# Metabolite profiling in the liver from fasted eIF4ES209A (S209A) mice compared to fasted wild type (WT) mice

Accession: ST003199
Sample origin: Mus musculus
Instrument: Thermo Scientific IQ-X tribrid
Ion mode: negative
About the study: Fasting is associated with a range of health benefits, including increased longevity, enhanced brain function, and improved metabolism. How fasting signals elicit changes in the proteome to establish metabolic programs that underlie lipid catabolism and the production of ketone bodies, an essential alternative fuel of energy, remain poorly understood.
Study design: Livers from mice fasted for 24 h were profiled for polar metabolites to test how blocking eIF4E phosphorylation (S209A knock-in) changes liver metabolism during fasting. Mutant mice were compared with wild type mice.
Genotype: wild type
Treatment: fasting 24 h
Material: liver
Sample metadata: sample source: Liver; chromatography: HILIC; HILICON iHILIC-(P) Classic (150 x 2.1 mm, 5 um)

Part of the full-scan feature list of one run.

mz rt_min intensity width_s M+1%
192.034 4.86 1.7e4 11 -
170.046 4.86 1.4e4 11 -
82.954 4.86 9.3e3 78 -
169.062 4.88 1.4e5 9 8
715.186 4.88 1.1e5 9 34
145.062 4.88 7.8e4 11 -
127.051 4.88 7.7e4 11 -
300.040 4.88 6.8e4 9 8
125.072 4.88 4.5e4 11 -
148.039 4.88 4.3e4 12 -
78.959 4.88 4.1e4 33 -
102.020 4.88 3.0e4 11 -
549.116 4.88 3.0e4 11 23
143.083 4.88 2.3e4 11 -
188.070 4.88 2.2e4 9 -
286.998 4.88 2.0e4 11 -
217.119 4.88 1.9e4 14 -
166.018 4.88 1.8e4 22 -
435.066 4.88 1.7e4 11 -
567.151 4.88 1.3e4 9 -
89.272 4.88 1.2e4 12 -
397.134 4.88 1.2e4 8 -
323.100 4.88 1.1e4 12 -
179.039 4.88 1.0e4 11 -
737.167 4.88 9.3e3 8 -
89.274 4.88 9.1e3 14 -
457.014 4.91 2.6e4 11 24
379.071 4.93 2.3e4 16 -
130.080 4.93 2.1e4 6 -
128.047 4.96 9.8e3 11 -
180.842 4.99 1.1e5 6 -
178.844 4.99 1.1e5 6 -
220.767 4.99 1.0e5 8 -
322.989 4.99 5.5e4 8 -
189.004 4.99 5.5e4 8 -
324.986 4.99 5.3e4 8 -
130.093 4.99 5.1e4 8 -
226.761 4.99 3.9e4 8 -
311.698 4.99 3.3e4 6 -
313.696 4.99 3.0e4 8 -
